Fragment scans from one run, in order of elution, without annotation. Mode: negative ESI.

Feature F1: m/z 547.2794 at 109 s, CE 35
53.9214 | 5
485.2794 | 100

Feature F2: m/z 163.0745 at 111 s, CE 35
93.0330 | 4
108.0199 | 7
117.0692 | 76
118.0724 | 3
163.0746 | 100

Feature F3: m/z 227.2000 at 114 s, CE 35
209.1646 | 4
227.2000 | 100

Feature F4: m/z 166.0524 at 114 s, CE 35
68.9941 | 6
79.9556 | 38
80.9634 | 3
150.0074 | 4
151.0039 | 2
166.0525 | 100

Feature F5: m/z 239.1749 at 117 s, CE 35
58.0282 | 23
78.9572 | 7
91.0203 | 10
91.0485 | 4
121.0277 | 48
126.0905 | 20
195.1368 | 12
221.1640 | 9
223.0266 | 100
224.0269 | 13

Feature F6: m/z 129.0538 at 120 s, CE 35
58.9924 | 8
101.0591 | 6
110.0721 | 5
129.0538 | 100

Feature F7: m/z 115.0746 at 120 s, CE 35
63.0308 | 1
68.9941 | 1
73.8776 | 1
115.0747 | 100

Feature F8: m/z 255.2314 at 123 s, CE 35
255.1307 | 1
255.2313 | 100
255.2789 | 1
255.2853 | 1

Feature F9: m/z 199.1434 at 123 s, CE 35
128.9947 | 5
135.0432 | 4
181.1327 | 100
182.1364 | 3

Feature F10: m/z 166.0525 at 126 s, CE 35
71.0120 | 8
79.9553 | 7
81.0327 | 33
81.9514 | 100
125.0222 | 6
125.0594 | 7
125.0947 | 19
138.0298 | 6
153.0043 | 25

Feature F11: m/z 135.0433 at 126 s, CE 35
81.0934 | 2
91.0536 | 43
92.0571 | 2
93.0325 | 2
102.9409 | 2
107.0482 | 3
108.0199 | 3
109.9401 | 4
135.0432 | 100

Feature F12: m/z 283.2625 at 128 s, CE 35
283.1387 | 1
283.2117 | 1
283.2625 | 100
283.3276 | 1

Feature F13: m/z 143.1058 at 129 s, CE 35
59.0121 | 1
73.0275 | 1
78.9982 | 1
99.0431 | 2
99.0796 | 1
99.9239 | 5
143.1058 | 100

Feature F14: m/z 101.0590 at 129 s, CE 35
56.9942 | 28
60.9915 | 16
73.0279 | 1
99.0404 | 1
101.0590 | 100

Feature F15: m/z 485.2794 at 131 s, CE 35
53.9183 | 1
53.9212 | 5
469.2477 | 1
485.2793 | 100

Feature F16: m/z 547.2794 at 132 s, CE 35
53.9213 | 5
485.2795 | 100

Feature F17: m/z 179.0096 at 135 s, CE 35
78.9572 | 20
148.9990 | 100
179.0093 | 11

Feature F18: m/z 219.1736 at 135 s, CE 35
128.0699 | 1
172.0590 | 1
219.1738 | 100

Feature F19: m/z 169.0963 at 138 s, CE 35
65.9968 | 9
68.0125 | 3
71.0121 | 6
81.0328 | 5
108.0799 | 7
125.0950 | 11
126.0177 | 7
126.0906 | 8
142.1217 | 5
169.0963 | 100

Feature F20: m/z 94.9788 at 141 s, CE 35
76.9683 | 100
94.9788 | 87

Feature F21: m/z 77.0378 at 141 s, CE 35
57.1563 | 37
59.9838 | 100

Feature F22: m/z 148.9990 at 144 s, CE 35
78.9573 | 54
96.9677 | 2
148.9990 | 100

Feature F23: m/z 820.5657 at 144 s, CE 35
78.9573 | 23
124.9990 | 44
152.9940 | 10
163.0146 | 7
179.0094 | 8
253.2159 | 4
255.2312 | 100
279.2313 | 4
281.2469 | 87

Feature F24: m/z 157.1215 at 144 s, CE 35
74.0230 | 3
90.9693 | 4
113.0589 | 10
113.0952 | 4
114.0544 | 3
114.0908 | 3
116.0699 | 8
129.0538 | 2
139.0746 | 3
157.1215 | 100

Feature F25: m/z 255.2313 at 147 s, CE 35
255.1136 | 1
255.1769 | 1
255.1875 | 1
255.2312 | 100

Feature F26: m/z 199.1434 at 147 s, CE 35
58.9923 | 4
68.9940 | 5
128.9949 | 20
135.0433 | 4
146.9857 | 3
181.1327 | 100
182.1360 | 4

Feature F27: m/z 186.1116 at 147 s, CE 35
97.0640 | 8
115.9599 | 3
125.0953 | 100
142.1216 | 8
143.0692 | 3
143.1062 | 3
186.1118 | 80

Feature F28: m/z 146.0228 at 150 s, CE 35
56.9520 | 37
57.0328 | 45
59.0121 | 53
59.9000 | 39
73.0279 | 56
85.0278 | 100
87.0070 | 97
87.0432 | 58
99.0069 | 62
103.0281 | 51

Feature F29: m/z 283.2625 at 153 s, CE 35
283.1489 | 1
283.1954 | 1
283.2625 | 100
283.3920 | 1

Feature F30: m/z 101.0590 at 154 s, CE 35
56.9942 | 40
60.9915 | 23
73.0276 | 2
99.0408 | 2
101.0589 | 100

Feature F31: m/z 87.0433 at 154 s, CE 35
58.8984 | 1
87.0434 | 100

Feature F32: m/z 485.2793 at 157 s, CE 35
53.9183 | 1
53.9213 | 5
485.2795 | 100

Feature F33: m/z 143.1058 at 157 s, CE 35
57.0329 | 2
73.0275 | 2
74.0230 | 12
78.9981 | 3
99.0431 | 5
99.0795 | 3
99.9239 | 5
100.0208 | 6
100.0750 | 2
143.1058 | 100

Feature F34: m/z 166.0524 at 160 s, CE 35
81.9513 | 100
82.9590 | 12
96.0436 | 8
97.0379 | 7
119.8431 | 7
125.0336 | 11
125.0950 | 13
126.0174 | 11
138.1669 | 6
153.0046 | 8

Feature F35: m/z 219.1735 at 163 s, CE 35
87.0070 | 1
219.1738 | 100

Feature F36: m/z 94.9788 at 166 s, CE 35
76.9683 | 100
94.9788 | 87

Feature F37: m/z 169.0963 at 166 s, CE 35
57.0329 | 3
71.0120 | 8
96.9579 | 4
108.0798 | 4
125.0338 | 5
125.0591 | 4
125.0955 | 9
126.0905 | 7
150.9870 | 5
169.0964 | 100

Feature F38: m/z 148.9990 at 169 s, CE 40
78.9573 | 84
96.9678 | 3
148.9991 | 100

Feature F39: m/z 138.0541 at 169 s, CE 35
79.9555 | 3
94.0281 | 15
95.0482 | 4
108.0198 | 5
111.9358 | 10
123.0307 | 92
124.0341 | 3
138.0541 | 100

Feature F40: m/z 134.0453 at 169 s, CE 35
75.0070 | 2
79.9556 | 3
80.9634 | 34
90.9316 | 2
90.9699 | 2
91.0282 | 4
92.0238 | 2
107.0345 | 9
108.0192 | 2
134.0453 | 100

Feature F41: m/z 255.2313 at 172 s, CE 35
255.0869 | 1
255.1352 | 1
255.2312 | 100
255.2883 | 1

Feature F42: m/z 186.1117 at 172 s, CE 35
87.0434 | 32
97.0640 | 9
115.9596 | 3
125.0953 | 100
142.1219 | 6
143.0691 | 5
186.1118 | 76

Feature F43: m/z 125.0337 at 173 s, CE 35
69.0330 | 7
81.0329 | 6
125.0341 | 100

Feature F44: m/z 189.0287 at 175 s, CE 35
57.0330 | 41
71.0122 | 45
75.0072 | 32
79.9557 | 27
87.0072 | 95
111.0069 | 35
114.0542 | 100
123.8451 | 23
129.0176 | 65
176.9214 | 22

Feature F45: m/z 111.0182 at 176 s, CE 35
50.0711 | 2
67.0172 | 4
68.0126 | 3
83.0120 | 4
111.0182 | 100

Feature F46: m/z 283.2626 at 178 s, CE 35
283.1503 | 1
283.2626 | 100
283.3152 | 1
283.3253 | 1

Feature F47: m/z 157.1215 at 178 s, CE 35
86.0593 | 6
90.9694 | 5
99.0067 | 1
112.0383 | 8
113.0589 | 7
114.0542 | 2
116.0697 | 2
130.0276 | 2
146.0928 | 2
157.1216 | 100

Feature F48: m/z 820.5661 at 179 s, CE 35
78.9572 | 23
122.9833 | 4
124.9990 | 46
152.9941 | 11
163.0145 | 7
179.0099 | 6
253.2152 | 3
255.2314 | 100
281.2470 | 83

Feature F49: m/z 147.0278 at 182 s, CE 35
59.0123 | 47
68.9945 | 24
79.0951 | 22
85.0277 | 35
87.0071 | 39
129.8295 | 22
147.0272 | 100

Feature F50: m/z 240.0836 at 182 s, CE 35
125.0340 | 100
138.0151 | 30
139.0181 | 11
160.8616 | 12
183.9997 | 25
197.1531 | 18
225.0243 | 31

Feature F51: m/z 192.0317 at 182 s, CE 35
75.0894 | 13
79.9559 | 22
80.9635 | 30
86.0233 | 15
106.9787 | 22
124.0055 | 100
130.9902 | 13
137.8683 | 12

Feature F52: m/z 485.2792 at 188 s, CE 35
53.9184 | 1
53.9213 | 5
88.0386 | 1
469.2498 | 1
470.6575 | 1
485.2796 | 100

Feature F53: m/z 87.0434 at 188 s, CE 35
59.0121 | 2
59.9835 | 2
87.0434 | 100

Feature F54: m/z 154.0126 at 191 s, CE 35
80.9633 | 32
82.9593 | 27
97.9992 | 80
111.0068 | 100
111.0184 | 52

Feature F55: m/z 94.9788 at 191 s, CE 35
76.9683 | 100
94.9788 | 79

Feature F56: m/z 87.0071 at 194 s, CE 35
59.0122 | 10
59.9838 | 4
71.0685 | 2
87.0070 | 100

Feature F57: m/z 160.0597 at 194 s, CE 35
59.0121 | 5
60.9915 | 44
71.0121 | 6
72.0437 | 11
87.0069 | 11
88.0387 | 77
89.0228 | 5
98.0593 | 7
116.0700 | 37
160.0597 | 100

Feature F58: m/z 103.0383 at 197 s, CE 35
57.0330 | 50
59.0122 | 2
60.0074 | 4
85.0279 | 3
101.0228 | 3
103.0382 | 100

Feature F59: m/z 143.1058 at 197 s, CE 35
71.0120 | 5
72.0074 | 2
78.9982 | 4
99.0070 | 40
99.0432 | 6
99.0793 | 2
99.9237 | 2
100.0208 | 5
113.8680 | 2
143.1058 | 100

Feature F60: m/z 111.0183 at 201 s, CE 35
67.0173 | 1
83.0120 | 1
104.9835 | 1
111.0182 | 100

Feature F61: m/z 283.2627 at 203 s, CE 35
283.1299 | 1
283.2116 | 1
283.2626 | 100
283.3257 | 1

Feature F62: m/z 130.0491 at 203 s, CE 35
88.0386 | 100
130.0491 | 11

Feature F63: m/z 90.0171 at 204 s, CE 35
50.4994 | 4
58.5579 | 4
61.0189 | 6
62.5302 | 4
74.9891 | 16
90.0171 | 100

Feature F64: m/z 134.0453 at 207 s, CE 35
72.9913 | 1
75.0070 | 2
79.9556 | 1
80.9634 | 22
90.9695 | 2
91.0485 | 1
92.0236 | 3
94.9789 | 1
107.0346 | 10
134.0453 | 100

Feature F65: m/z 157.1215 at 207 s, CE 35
86.0594 | 5
90.9695 | 6
97.0638 | 2
112.0387 | 2
113.0592 | 9
113.0954 | 2
114.0542 | 3
118.1013 | 2
157.1216 | 100

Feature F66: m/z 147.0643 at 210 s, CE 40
59.0122 | 100
70.0284 | 23
85.0279 | 21
87.0073 | 30
87.9735 | 10
101.0594 | 31
147.0650 | 39

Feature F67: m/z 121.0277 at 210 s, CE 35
93.0330 | 5
108.0194 | 2
112.9047 | 1
121.0276 | 100

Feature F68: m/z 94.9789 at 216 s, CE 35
76.9683 | 100
94.9788 | 84

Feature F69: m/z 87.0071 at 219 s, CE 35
59.0122 | 9
59.9838 | 3
87.0071 | 100

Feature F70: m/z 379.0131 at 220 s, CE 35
59.0123 | 29
71.0122 | 21
89.0227 | 100
117.0175 | 39
135.0279 | 4
160.0601 | 3

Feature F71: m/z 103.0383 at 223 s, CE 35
57.0330 | 4
59.0122 | 100
103.0382 | 30

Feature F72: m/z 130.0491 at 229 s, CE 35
58.0283 | 10
88.0387 | 100
89.0419 | 3
130.0490 | 11

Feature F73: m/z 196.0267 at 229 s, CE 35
79.9555 | 6
80.9634 | 4
88.0385 | 2
106.9789 | 9
124.0055 | 39
152.0006 | 28
153.0037 | 1
196.0266 | 100

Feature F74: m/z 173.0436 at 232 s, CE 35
83.0487 | 4
87.0070 | 8
88.0387 | 8
111.0431 | 7
111.0798 | 6
129.0536 | 6
154.9456 | 100
155.0332 | 6
155.9449 | 9
173.0436 | 8

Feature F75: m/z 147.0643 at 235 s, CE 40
59.0123 | 100
68.9938 | 19
70.0280 | 41
85.0277 | 66
87.0069 | 50
101.0588 | 19
103.0020 | 19
120.0651 | 21
129.0179 | 22
147.0645 | 31

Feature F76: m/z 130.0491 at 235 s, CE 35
60.0350 | 21
88.0385 | 100
91.0486 | 23
115.0190 | 31

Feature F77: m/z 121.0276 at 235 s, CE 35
60.9240 | 1
72.0176 | 1
80.0249 | 1
93.0328 | 5
108.0198 | 2
121.0277 | 100

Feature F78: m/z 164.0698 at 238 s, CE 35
72.0074 | 30
147.0432 | 100
148.0468 | 5
164.0697 | 53

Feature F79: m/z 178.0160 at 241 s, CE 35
70.0281 | 13
79.9556 | 11
80.9634 | 27
94.9788 | 2
106.9789 | 14
114.0540 | 2
121.9899 | 3
133.9900 | 2
150.0211 | 13
178.0160 | 100

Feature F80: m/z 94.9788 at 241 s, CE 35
76.9683 | 100
94.9788 | 76

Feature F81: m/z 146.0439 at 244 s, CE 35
58.0282 | 24
59.0122 | 22
74.0230 | 30
84.0438 | 11
85.0277 | 18
87.0069 | 16
101.0592 | 6
102.0542 | 81
119.0485 | 7
146.0438 | 100

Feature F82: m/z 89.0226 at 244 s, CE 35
71.0121 | 2
87.0070 | 2
89.0227 | 100

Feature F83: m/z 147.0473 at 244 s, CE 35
59.0122 | 99
61.9868 | 39
70.0282 | 34
85.0278 | 100
87.0070 | 93
95.9923 | 27
103.0575 | 47
120.0649 | 59
129.0176 | 73
147.0453 | 52

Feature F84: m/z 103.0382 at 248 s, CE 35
59.0123 | 100
73.0278 | 50
103.0383 | 33

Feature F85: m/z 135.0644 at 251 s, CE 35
55.0174 | 5
69.0329 | 8
71.0121 | 8
85.0278 | 18
87.0434 | 100
88.0467 | 3
109.9403 | 8
135.0643 | 14

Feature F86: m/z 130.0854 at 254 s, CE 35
58.0282 | 3
87.0435 | 1
88.0386 | 7
130.0854 | 100

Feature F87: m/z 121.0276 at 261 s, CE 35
60.0720 | 1
79.9558 | 1
85.0269 | 1
93.0328 | 7
108.0202 | 2
121.0277 | 100

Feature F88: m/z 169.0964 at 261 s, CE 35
64.0063 | 2
66.0130 | 2
68.0306 | 2
71.0121 | 8
125.0339 | 4
125.0950 | 12
130.0854 | 12
142.1215 | 3
153.0910 | 3
169.0964 | 100

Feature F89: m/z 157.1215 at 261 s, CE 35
59.0123 | 13
65.8846 | 1
69.0324 | 2
88.0999 | 2
90.9696 | 4
100.8639 | 2
113.0590 | 17
134.0217 | 2
157.1216 | 100

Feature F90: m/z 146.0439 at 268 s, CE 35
58.0282 | 6
61.9867 | 100
71.0120 | 5
74.0230 | 16
84.0437 | 8
85.0278 | 7
87.0069 | 4
100.0385 | 4
102.0541 | 36
146.0439 | 43

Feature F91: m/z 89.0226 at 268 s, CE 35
58.0720 | 1
71.0122 | 3
87.0069 | 1
89.0227 | 100

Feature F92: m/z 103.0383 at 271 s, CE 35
57.0329 | 5
59.0123 | 32
59.0235 | 26
73.0278 | 100
103.0382 | 31

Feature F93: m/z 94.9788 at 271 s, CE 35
76.9683 | 100
94.9788 | 76

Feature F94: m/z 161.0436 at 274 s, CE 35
61.9867 | 14
64.0021 | 4
72.0073 | 29
73.0276 | 5
75.0069 | 6
96.9645 | 13
101.0224 | 6
119.0234 | 10
120.0439 | 15
147.0433 | 100

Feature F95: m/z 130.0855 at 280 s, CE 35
82.0645 | 1
130.0855 | 100

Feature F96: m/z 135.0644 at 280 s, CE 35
55.0174 | 9
63.9608 | 16
69.0329 | 11
71.0122 | 10
73.0278 | 6
85.0278 | 17
87.0434 | 100
92.0239 | 9
109.9403 | 34
135.0644 | 17

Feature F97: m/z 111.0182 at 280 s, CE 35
58.4816 | 3
63.1222 | 2
68.0124 | 3
74.1516 | 3
83.0120 | 9
84.3402 | 3
87.4291 | 3
96.8000 | 3
111.0182 | 100

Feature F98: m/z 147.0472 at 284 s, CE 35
61.9867 | 100
74.0231 | 11
75.0263 | 4
85.0471 | 5
87.0070 | 3
100.0386 | 5
117.0371 | 4
147.0473 | 3

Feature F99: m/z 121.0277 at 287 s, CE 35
79.9557 | 2
84.0755 | 1
93.0327 | 10
108.0200 | 3
121.0277 | 100

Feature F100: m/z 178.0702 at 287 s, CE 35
60.9915 | 100
116.0699 | 5

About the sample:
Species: Mus musculus
MS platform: Thermo Q Exactive Orbitrap
Preparation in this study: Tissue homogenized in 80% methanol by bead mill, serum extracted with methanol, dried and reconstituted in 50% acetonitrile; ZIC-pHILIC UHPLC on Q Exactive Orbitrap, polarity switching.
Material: fetal brain
Time: embryonic day 10
Health: normal pregnancy (euglycemic)
Treatment: 13C-glucose infusion of dam for 3 hours
Genotype: wild type dam
Data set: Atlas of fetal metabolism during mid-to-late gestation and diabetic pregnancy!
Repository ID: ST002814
